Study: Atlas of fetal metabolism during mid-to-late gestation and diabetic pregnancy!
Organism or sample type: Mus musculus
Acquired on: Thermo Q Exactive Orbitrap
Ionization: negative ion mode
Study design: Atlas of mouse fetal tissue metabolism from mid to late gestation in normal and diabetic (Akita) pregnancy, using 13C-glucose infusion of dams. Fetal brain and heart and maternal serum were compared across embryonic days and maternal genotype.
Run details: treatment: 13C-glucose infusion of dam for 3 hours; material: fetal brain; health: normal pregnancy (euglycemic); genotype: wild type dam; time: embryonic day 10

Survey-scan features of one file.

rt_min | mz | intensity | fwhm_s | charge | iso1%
17.66 | 496.7100 | 3.4e4 | 18 | - | -
17.66 | 338.8145 | 3.2e4 | 25 | - | -
17.66 | 520.7555 | 3.0e4 | 21 | - | -
17.66 | 580.6937 | 2.8e4 | 25 | - | -
17.66 | 398.8167 | 2.1e4 | 21 | - | -
17.66 | 498.7083 | 1.4e4 | 14 | - | -
17.66 | 506.7786 | 1.1e4 | 18 | - | -
17.66 | 428.7922 | 9.0e3 | 21 | - | -
17.73 | 336.8167 | 1.1e5 | 21 | - | -
17.73 | 182.9876 | 7.5e4 | 32 | - | -
17.73 | 292.8271 | 5.5e4 | 25 | - | -
17.73 | 232.9043 | 3.8e4 | 28 | - | -
17.73 | 374.7724 | 3.7e4 | 18 | - | -
17.73 | 380.8215 | 2.3e4 | 25 | - | -
17.73 | 416.7630 | 1.6e4 | 18 | - | -
17.73 | 294.8251 | 1.6e4 | 18 | - | -
17.73 | 314.8506 | 1.5e4 | 18 | - | -
17.73 | 294.8509 | 1.5e4 | 18 | - | -
17.73 | 340.8291 | 1.5e4 | 18 | - | -
17.73 | 300.8588 | 1.5e4 | 21 | - | -
17.73 | 460.7537 | 1.5e4 | 18 | - | -
17.73 | 125.9585 | 1.2e4 | 28 | - | -
17.73 | 618.6473 | 1.1e4 | 18 | - | -
17.73 | 190.8908 | 1.0e4 | 14 | - | -
17.73 | 376.8104 | 9.7e3 | 21 | - | -
17.73 | 150.9458 | 8.3e3 | 28 | - | -
17.78 | 482.7610 | 1.7e4 | 25 | - | -
17.78 | 336.8076 | 1.4e4 | 21 | - | -
17.78 | 134.9241 | 1.3e4 | 39 | - | -
17.78 | 270.8481 | 1.1e4 | 14 | - | -
17.78 | 464.8075 | 1.0e4 | 53 | - | -
17.78 | 256.8952 | 9.7e3 | 21 | - | -
17.78 | 137.0262 | 8.8e3 | 93 | - | -
17.78 | 398.8356 | 8.4e3 | 29 | - | -
17.78 | 269.2480 | 7.5e3 | 206 | - | -
17.84 | 254.8622 | 4.1e4 | 28 | - | -
17.84 | 320.8334 | 2.7e4 | 32 | - | -
17.84 | 376.7996 | 2.6e4 | 28 | - | -
17.84 | 324.8552 | 2.3e4 | 35 | - | -
17.84 | 184.9521 | 2.2e4 | 60 | - | -
17.84 | 442.7694 | 1.7e4 | 21 | - | -
17.84 | 338.8442 | 1.5e4 | 25 | - | -
17.84 | 458.8015 | 1.4e4 | 25 | - | -
17.84 | 222.0199 | 1.2e4 | 50 | - | -
17.84 | 332.8648 | 1.2e4 | 29 | - | -
17.84 | 480.7823 | 1.1e4 | 25 | - | -
17.84 | 280.8745 | 1.1e4 | 14 | - | -
17.84 | 296.8555 | 9.8e3 | 28 | - | -
17.84 | 354.8302 | 9.2e3 | 18 | - | -
17.84 | 365.9660 | 9.2e3 | 18 | - | -
17.90 | 172.9159 | 7.7e4 | 46 | - | -
17.90 | 210.9252 | 4.7e4 | 39 | - | -
17.90 | 278.8768 | 3.6e4 | 28 | - | -
17.90 | 360.8253 | 3.3e4 | 36 | - | -
17.90 | 282.9023 | 2.9e4 | 88 | - | -
17.90 | 222.9101 | 2.7e4 | 25 | - | -
17.90 | 266.0101 | 2.5e4 | 43 | - | -
17.90 | 426.7942 | 2.2e4 | 32 | - | -
17.90 | 256.8628 | 1.7e4 | 28 | - | -
17.90 | 166.0501 | 1.7e4 | 64 | - | -
17.90 | 266.8923 | 1.5e4 | 18 | - | -
17.90 | 409.9298 | 1.1e4 | 18 | - | -
17.90 | 492.7901 | 1.0e4 | 14 | - | -
17.90 | 374.8195 | 9.2e3 | 14 | - | -
17.90 | 158.9360 | 8.9e3 | 18 | - | -
17.90 | 386.8251 | 8.7e3 | 25 | - | -
17.90 | 343.9581 | 8.1e3 | 21 | - | -
17.96 | 156.9383 | 5.3e4 | 36 | - | -
17.96 | 270.8925 | 5.1e4 | 39 | - | -
17.96 | 344.8507 | 3.2e4 | 57 | - | -
17.96 | 250.9181 | 2.0e4 | 39 | - | -
17.96 | 410.8215 | 1.7e4 | 60 | - | -
17.96 | 292.8742 | 1.4e4 | 29 | - | -
17.96 | 408.8070 | 1.2e4 | 14 | - | -
17.96 | 308.8815 | 1.2e4 | 54 | - | -
17.96 | 349.9920 | 7.6e3 | 14 | - | -
18.02 | 238.8883 | 6.5e4 | 39 | - | -
18.02 | 304.8598 | 2.5e4 | 36 | - | -
18.02 | 174.9170 | 1.9e4 | 54 | - | -
18.02 | 322.8704 | 1.8e4 | 39 | - | -
18.02 | 352.8403 | 1.5e4 | 43 | - | -
18.02 | 327.9843 | 1.3e4 | 61 | - | -
18.02 | 182.9424 | 1.2e4 | 47 | - | -
18.02 | 240.9213 | 1.1e4 | 47 | - | -
18.02 | 192.9147 | 1.1e4 | 47 | - | -
18.02 | 264.9010 | 9.4e3 | 32 | - | -
18.02 | 450.8151 | 9.0e3 | 39 | - | -
18.02 | 280.8817 | 8.9e3 | 39 | - | -
18.02 | 270.9049 | 8.1e3 | 15 | - | -
18.08 | 184.9336 | 2.7e4 | 68 | - | -
18.08 | 370.8517 | 2.7e4 | 43 | - | -
18.08 | 330.8590 | 1.8e4 | 50 | - | -
18.08 | 240.8893 | 1.8e4 | 36 | - | -
18.08 | 442.8291 | 1.2e4 | 75 | - | -
18.08 | 393.9557 | 1.2e4 | 28 | - | -
18.08 | 287.9920 | 8.8e3 | 65 | - | -
18.08 | 310.8848 | 8.3e3 | 32 | - | -
18.08 | 306.0025 | 7.5e3 | 54 | - | -
18.14 | 182.8986 | 7.5e4 | 21 | - | -
18.14 | 392.8337 | 1.8e4 | 68 | - | -
18.14 | 178.9021 | 1.6e4 | 178 | - | -
18.14 | 430.8180 | 1.2e4 | 75 | - | -
18.14 | 358.8463 | 1.1e4 | 68 | - | -
18.14 | 476.8159 | 1.1e4 | 32 | - | -
18.14 | 146.9647 | 9.5e3 | 57 | - | -
18.14 | 128.0703 | 9.1e3 | 303 | - | -
18.14 | 111.0074 | 8.3e3 | 65 | - | -
18.14 | 400.8660 | 8.1e3 | 57 | - | -
18.20 | 536.7820 | 1.0e4 | 68 | - | -
18.26 | 228.9312 | 1.3e5 | 150 | - | -
18.26 | 200.9564 | 6.6e4 | 285 | - | -
18.26 | 162.9590 | 4.6e4 | 150 | - | -
18.26 | 224.9147 | 2.0e4 | 157 | - | -
18.26 | 426.8537 | 9.8e3 | 78 | - | -
18.32 | 206.9488 | 7.8e4 | 209 | - | -
18.32 | 334.8945 | 2.2e4 | 135 | - | -
18.32 | 260.9231 | 1.7e4 | 279 | - | -
18.32 | 94.9697 | 1.5e4 | 33 | - | -
18.32 | 272.9215 | 1.4e4 | 65 | - | -
18.32 | 118.0076 | 1.4e4 | 311 | - | -
18.32 | 247.9300 | 1.0e4 | 229 | - | -
18.32 | 264.9078 | 9.7e3 | 139 | - | -
18.32 | 340.8596 | 8.0e3 | 43 | - | -
18.32 | 155.0701 | 7.8e3 | 54 | - | -
18.38 | 294.9028 | 4.7e4 | 135 | - | -
18.38 | 266.9287 | 2.6e4 | 247 | - | -
18.38 | 143.9143 | 2.2e4 | 15 | - | -
18.38 | 123.9451 | 2.0e4 | 25 | - | -
18.38 | 184.9515 | 1.9e4 | 199 | - | -
18.38 | 300.9160 | 1.4e4 | 181 | - | -
18.38 | 96.9868 | 8.7e3 | 128 | - | -
18.50 | 182.9555 | 6.4e4 | 153 | - | -
18.50 | 246.9292 | 6.1e4 | 292 | - | -
18.50 | 294.9109 | 4.4e4 | 292 | - | -
18.50 | 342.8721 | 1.4e4 | 167 | - | -
18.50 | 394.8478 | 1.2e4 | 115 | - | -
18.50 | 318.8568 | 1.0e4 | 199 | - | -
18.56 | 306.8967 | 2.5e4 | 288 | - | -
18.56 | 316.8918 | 1.4e4 | 240 | - | -
18.56 | 166.0294 | 8.7e3 | 33 | - | -
18.56 | 116.9057 | 7.7e3 | 185 | - | -
18.62 | 288.8861 | 2.0e4 | 216 | - | -
18.62 | 312.9134 | 1.2e4 | 50 | - | -
18.62 | 227.9150 | 8.9e3 | 64 | - | -
18.62 | 377.8589 | 8.9e3 | 47 | - | -
18.62 | 95.0161 | 8.9e3 | 227 | - | -
18.62 | 184.9363 | 7.7e3 | 39 | - | -
18.68 | 180.9570 | 8.9e4 | 292 | - | -
18.68 | 134.9842 | 6.7e4 | 296 | - | -
18.68 | 328.8779 | 3.3e4 | 188 | - | -
18.68 | 234.9441 | 3.2e4 | 285 | - | -
18.68 | 320.8899 | 2.0e4 | 157 | - | -
18.68 | 163.0602 | 7.9e3 | 18 | - | -
18.68 | 114.0183 | 7.8e3 | 82 | - | -
18.74 | 158.9427 | 2.8e4 | 213 | - | -
18.74 | 136.9607 | 1.3e4 | 275 | - | -
18.74 | 279.8906 | 8.5e3 | 86 | - | -
18.81 | 312.9012 | 2.0e4 | 261 | - | -
18.81 | 325.1835 | 1.5e4 | 192 | - | -
18.81 | 248.9268 | 1.1e4 | 254 | - | -
18.81 | 416.8323 | 7.1e3 | 35 | - | -
18.86 | 300.9038 | 1.7e4 | 302 | - | -
18.86 | 195.9048 | 1.6e4 | 93 | - | -
18.86 | 272.8826 | 9.6e3 | 67 | - | -
18.92 | 78.9576 | 1.9e4 | 307 | - | -
18.92 | 287.8793 | 8.7e3 | 100 | - | -
18.92 | 231.9143 | 8.6e3 | 282 | - | -
18.92 | 115.0499 | 7.2e3 | 36 | - | -
18.98 | 376.8597 | 3.7e4 | 261 | - | -
18.98 | 320.8644 | 1.0e4 | 82 | - | -
18.98 | 330.9126 | 7.7e3 | 188 | - | -
19.10 | 183.0266 | 5.9e4 | 25 | - | -
19.10 | 355.8772 | 1.3e4 | 257 | - | -
19.10 | 520.8077 | 1.3e4 | 164 | - | -
19.10 | 460.8420 | 1.0e4 | 205 | - | -
19.10 | 258.8909 | 9.0e3 | 201 | - | -
19.10 | 165.9969 | 7.4e3 | 24 | - | -
19.10 | 133.0129 | 7.1e3 | 239 | - | -
19.22 | 234.9565 | 9.3e3 | 261 | - | -
19.22 | 430.8716 | 8.1e3 | 175 | - | -
19.27 | 336.8672 | 3.7e4 | 309 | - | -
19.27 | 133.0170 | 1.6e4 | 327 | - | -
19.27 | 95.0042 | 1.5e4 | 39 | - | -
19.27 | 156.9538 | 8.7e3 | 138 | - | -
19.27 | 436.8652 | 8.4e3 | 209 | - | -
19.27 | 196.9275 | 7.2e3 | 92 | - | -
19.33 | 262.9074 | 3.1e4 | 281 | - | -
19.33 | 420.8491 | 8.8e3 | 153 | - | -
19.33 | 105.0179 | 7.6e3 | 158 | - | -
19.39 | 182.9304 | 4.6e4 | 103 | - | -
19.39 | 103.9975 | 1.8e4 | 348 | - | -
19.39 | 202.9172 | 7.4e3 | 42 | - | -
19.45 | 206.9364 | 2.0e4 | 230 | - | -
19.45 | 91.0297 | 1.1e4 | 307 | - | -
19.45 | 155.1065 | 8.0e3 | 39 | - | -
19.45 | 213.1851 | 7.7e3 | 96 | - | -
19.45 | 138.9862 | 7.2e3 | 107 | - | -
19.51 | 182.9791 | 1.5e4 | 146 | - | -
19.51 | 415.8437 | 7.4e3 | 95 | - | -
19.57 | 182.9881 | 6.9e4 | 18 | - | -
19.57 | 296.8819 | 1.8e4 | 296 | - | -
19.57 | 352.8939 | 1.5e4 | 292 | - | -
19.57 | 436.8248 | 1.3e4 | 244 | - | -
19.57 | 166.0763 | 9.2e3 | 240 | - | -
19.57 | 278.9218 | 8.6e3 | 22 | - | -
19.57 | 174.9458 | 7.8e3 | 195 | - | -
19.62 | 194.9513 | 1.4e5 | 292 | - | -
19.62 | 183.0287 | 8.1e4 | 46 | - | -
19.62 | 118.9501 | 2.1e4 | 271 | - | -
19.62 | 94.9891 | 1.7e4 | 81 | - | -
19.62 | 169.0857 | 7.8e3 | 104 | - | -
19.62 | 190.9420 | 7.3e3 | 71 | - | -
19.69 | 184.9869 | 2.7e4 | 81 | - | -
19.69 | 182.9812 | 1.7e4 | 71 | - | -
19.74 | 254.9303 | 2.2e4 | 278 | - | -
19.74 | 256.9153 | 1.6e4 | 282 | - | -
19.74 | 165.9421 | 1.3e4 | 285 | - | -
19.74 | 182.9422 | 1.1e4 | 85 | - | -
19.74 | 189.9575 | 1.1e4 | 261 | - | -
19.74 | 224.9470 | 1.1e4 | 285 | - | -
19.74 | 184.9943 | 8.5e3 | 121 | - | -
19.74 | 83.9927 | 7.9e3 | 199 | - | -
19.74 | 416.8328 | 7.5e3 | 32 | - | -
19.74 | 356.8749 | 7.5e3 | 117 | - | -
19.81 | 264.1599 | 7.1e3 | 21 | - | -
19.87 | 282.9029 | 8.4e3 | 74 | - | -
19.87 | 526.8467 | 7.6e3 | 206 | - | -
19.87 | 476.8052 | 7.2e3 | 89 | - | -
19.92 | 354.8778 | 6.8e4 | 298 | - | -
19.92 | 183.0302 | 6.3e4 | 28 | - | -
19.92 | 192.9184 | 1.4e4 | 288 | - | -
19.92 | 96.9587 | 1.4e4 | 380 | - | -
19.92 | 166.1099 | 8.8e3 | 139 | - | -
19.92 | 94.9628 | 7.3e3 | 39 | - | -
19.98 | 140.9642 | 1.2e5 | 160 | - | -
19.98 | 182.9377 | 8.7e4 | 25 | - | -
19.98 | 332.8955 | 4.6e4 | 301 | - | -
19.98 | 184.9345 | 2.8e4 | 53 | - | -
19.98 | 185.0273 | 2.6e4 | 164 | - | -
19.98 | 232.9363 | 1.7e4 | 305 | - | -
19.98 | 212.9619 | 8.7e3 | 221 | - | -
19.98 | 338.9008 | 8.2e3 | 145 | - | -
19.98 | 100.9732 | 7.7e3 | 32 | - | -
19.98 | 227.9150 | 7.7e3 | 21 | - | -
20.04 | 438.8602 | 8.1e3 | 181 | - | -
20.04 | 430.8180 | 7.3e3 | 78 | - | -
20.10 | 194.9634 | 2.1e4 | 271 | - | -
20.10 | 294.9232 | 9.0e3 | 268 | - | -
20.10 | 198.9660 | 8.0e3 | 130 | - | -
20.16 | 182.9348 | 8.7e4 | 78 | - | -
20.16 | 142.9618 | 2.0e4 | 288 | - | -
20.16 | 208.9527 | 1.1e4 | 285 | - | -
20.16 | 141.0907 | 7.3e3 | 99 | - | -
20.16 | 219.1392 | 7.1e3 | 64 | - | -
20.22 | 182.9873 | 6.6e4 | 18 | - | -
20.28 | 182.8960 | 6.5e4 | 42 | - | -
20.28 | 251.9466 | 3.5e4 | 294 | - | -
20.33 | 154.9584 | 7.7e4 | 289 | - | -
20.33 | 173.9689 | 1.8e4 | 278 | - | -
20.33 | 316.8813 | 1.3e4 | 306 | - | -
20.33 | 414.8827 | 1.1e4 | 217 | - | -
20.33 | 333.8954 | 9.0e3 | 273 | - | -
20.33 | 185.1172 | 7.4e3 | 198 | - | -
20.33 | 366.0465 | 7.3e3 | 245 | - | -
20.39 | 447.9951 | 1.1e4 | 298 | - | -
20.39 | 182.9263 | 1.0e4 | 113 | - | -
20.39 | 85.0029 | 9.2e3 | 300 | - | -
20.39 | 492.8333 | 9.0e3 | 260 | - | -
20.39 | 234.9254 | 8.8e3 | 264 | - | -
20.39 | 287.8793 | 7.7e3 | 73 | - | -
20.39 | 218.8974 | 7.5e3 | 126 | - | -
20.46 | 169.0856 | 8.5e3 | 88 | - | -
20.51 | 276.9007 | 2.5e4 | 292 | - | -
20.51 | 192.9748 | 1.8e4 | 271 | - | -
20.51 | 76.9899 | 1.3e4 | 310 | - | -
20.51 | 143.9143 | 8.4e3 | 67 | - | -
20.51 | 160.9348 | 7.4e3 | 84 | - | -
20.63 | 182.9562 | 6.2e4 | 80 | - | -
20.63 | 227.9150 | 8.3e3 | 70 | - | -
20.69 | 412.8681 | 8.2e3 | 32 | - | -
20.69 | 117.0394 | 8.1e3 | 299 | - | -
20.69 | 228.2041 | 7.5e3 | 153 | - | -
20.69 | 278.9218 | 7.2e3 | 70 | - | -
20.75 | 268.9197 | 1.3e4 | 267 | - | -
20.75 | 245.9768 | 1.3e4 | 298 | - | -
20.75 | 370.8419 | 1.0e4 | 271 | - | -
20.75 | 150.9582 | 8.4e3 | 213 | - | -
20.81 | 272.9291 | 1.2e4 | 264 | - | -
20.81 | 264.9080 | 7.1e3 | 21 | - | -
20.87 | 182.9878 | 5.8e4 | 32 | - | -
20.87 | 350.8937 | 1.2e4 | 253 | - | -
20.87 | 412.9854 | 7.4e3 | 87 | - | -
20.98 | 232.9488 | 2.7e4 | 264 | - | -
20.98 | 292.9157 | 2.6e4 | 257 | - | -
20.98 | 183.1014 | 9.1e3 | 177 | - | -
20.98 | 358.8372 | 8.3e3 | 38 | - | -
20.98 | 336.9056 | 8.0e3 | 176 | - | -
21.04 | 182.9375 | 6.6e4 | 14 | - | -
21.04 | 184.9344 | 2.3e4 | 24 | - | -
21.04 | 328.8871 | 2.2e4 | 275 | - | -
21.04 | 184.9890 | 2.2e4 | 21 | - | -
21.10 | 184.9515 | 2.0e4 | 59 | - | -
21.10 | 272.9159 | 1.7e4 | 227 | - | -
21.10 | 152.9699 | 1.2e4 | 221 | - | -
21.16 | 183.0271 | 6.3e4 | 21 | - | -
21.16 | 176.9408 | 2.8e4 | 288 | - | -
21.16 | 276.9254 | 2.2e4 | 199 | - | -
21.16 | 185.0253 | 2.1e4 | 74 | - | -
21.16 | 394.8590 | 1.5e4 | 308 | - | -
21.16 | 492.8597 | 1.2e4 | 246 | - | -
21.16 | 166.0296 | 9.7e3 | 179 | - | -
21.16 | 192.9279 | 9.1e3 | 153 | - | -
21.21 | 182.9354 | 7.5e4 | 84 | - | -
21.21 | 182.9879 | 7.1e4 | 14 | - | -
21.21 | 252.9433 | 3.0e4 | 285 | - | -
21.21 | 182.9963 | 2.5e4 | 17 | - | -
21.21 | 255.9180 | 2.1e4 | 282 | - | -
21.21 | 172.0968 | 8.7e3 | 306 | - | -
21.27 | 168.9476 | 1.3e4 | 271 | - | -
21.27 | 188.0918 | 7.3e3 | 101 | - | -
21.33 | 152.9822 | 3.2e4 | 271 | - | -
21.33 | 312.9093 | 1.9e4 | 249 | - | -
21.33 | 182.9989 | 1.6e4 | 31 | - | -
21.33 | 448.8698 | 8.1e3 | 207 | - | -
21.38 | 195.9507 | 8.9e3 | 271 | - | -
21.44 | 258.9472 | 1.2e4 | 278 | - | -
21.44 | 195.9048 | 8.2e3 | 69 | - | -
21.44 | 96.9959 | 7.6e3 | 278 | - | -
21.50 | 237.1335 | 8.5e3 | 104 | - | -
21.56 | 348.8605 | 1.8e4 | 249 | - | -
21.62 | 182.8988 | 5.9e4 | 41 | - | -
21.62 | 94.9761 | 7.4e3 | 31 | - | -
21.68 | 182.9304 | 3.6e4 | 24 | - | -
21.68 | 136.9481 | 1.4e4 | 282 | - | -
21.68 | 75.9932 | 1.4e4 | 285 | - | -
21.74 | 182.9378 | 6.7e4 | 17 | - | -
21.74 | 182.9921 | 5.9e4 | 24 | - | -
21.74 | 234.9319 | 2.0e4 | 309 | - | -
21.74 | 152.9258 | 1.2e4 | 278 | - | -
21.79 | 373.8755 | 7.7e3 | 83 | - | -
21.85 | 154.9709 | 5.0e4 | 267 | - | -
21.85 | 182.9818 | 1.5e4 | 115 | - | -
21.85 | 125.0230 | 9.1e3 | 308 | - | -
21.85 | 342.8718 | 8.1e3 | 66 | - | -
21.91 | 169.0853 | 9.2e3 | 89 | - | -
21.96 | 184.8952 | 1.6e4 | 31 | - | -
21.96 | 288.0698 | 1.6e4 | 150 | - | -
21.96 | 284.0481 | 1.1e4 | 244 | - | -
22.02 | 243.9799 | 3.0e4 | 378 | - | -
22.02 | 372.8755 | 2.5e4 | 288 | - | -
22.02 | 130.9451 | 7.2e3 | 80 | - | -
22.08 | 182.9548 | 6.0e4 | 62 | - | -
22.08 | 168.9599 | 5.7e4 | 267 | - | -
22.08 | 370.8922 | 1.5e4 | 257 | - | -
22.08 | 107.0237 | 1.0e4 | 76 | - | -
22.08 | 111.0438 | 7.1e3 | 21 | - | -
22.14 | 183.0287 | 6.9e4 | 21 | - | -
22.14 | 95.0038 | 1.7e4 | 56 | - | -
22.14 | 174.9401 | 1.5e4 | 196 | - | -
22.14 | 216.9147 | 1.4e4 | 171 | - | -
22.14 | 174.9660 | 1.1e4 | 271 | - | -
22.14 | 290.9271 | 1.1e4 | 249 | - | -
22.14 | 95.0163 | 9.1e3 | 56 | - | -
22.14 | 123.9451 | 8.3e3 | 73 | - | -
22.25 | 198.9485 | 2.2e4 | 285 | - | -
22.25 | 124.0390 | 1.1e4 | 388 | - | -
22.25 | 160.0238 | 7.1e3 | 97 | - | -
22.31 | 212.9494 | 2.6e4 | 267 | - | -
22.37 | 228.9269 | 1.5e4 | 139 | - | -
22.43 | 174.9733 | 1.1e4 | 274 | - | -
22.48 | 164.9382 | 1.0e4 | 207 | - | -
22.48 | 129.0373 | 9.5e3 | 164 | - | -
22.48 | 105.0179 | 8.4e3 | 48 | - | -
22.48 | 412.9857 | 8.0e3 | 28 | - | -
22.55 | 134.9597 | 6.5e4 | 302 | - | -
22.55 | 182.9916 | 4.6e4 | 31 | - | -
22.55 | 176.9347 | 3.3e4 | 160 | - | -
22.55 | 132.9829 | 2.3e4 | 253 | - | -
22.55 | 214.9328 | 2.3e4 | 267 | - | -
22.55 | 184.9349 | 1.8e4 | 28 | - | -
22.55 | 183.0018 | 1.1e4 | 83 | - | -
22.55 | 214.9099 | 9.2e3 | 199 | - | -
22.55 | 350.0196 | 7.2e3 | 87 | - | -
22.55 | 130.0406 | 7.2e3 | 83 | - | -
22.60 | 74.9924 | 7.6e4 | 299 | - | -
22.60 | 148.9605 | 3.8e4 | 231 | - | -
22.60 | 188.9534 | 2.7e4 | 267 | - | -
22.60 | 112.9345 | 2.0e4 | 223 | - | -
22.60 | 322.8614 | 1.1e4 | 267 | - | -
22.60 | 200.9320 | 8.4e3 | 271 | - | -
22.60 | 334.0422 | 7.7e3 | 114 | - | -
22.66 | 140.9642 | 1.4e5 | 132 | 1 | 13
22.66 | 114.9502 | 5.7e4 | 267 | - | -
22.66 | 106.0396 | 4.8e4 | 66 | - | -
22.66 | 109.0393 | 4.0e4 | 76 | - | -
22.66 | 256.8900 | 2.9e4 | 259 | - | -
22.66 | 158.9748 | 2.7e4 | 285 | - | -
22.66 | 83.0237 | 2.7e4 | 59 | - | -
22.66 | 136.0502 | 2.7e4 | 35 | - | -
22.66 | 268.0706 | 2.7e4 | 255 | - | -
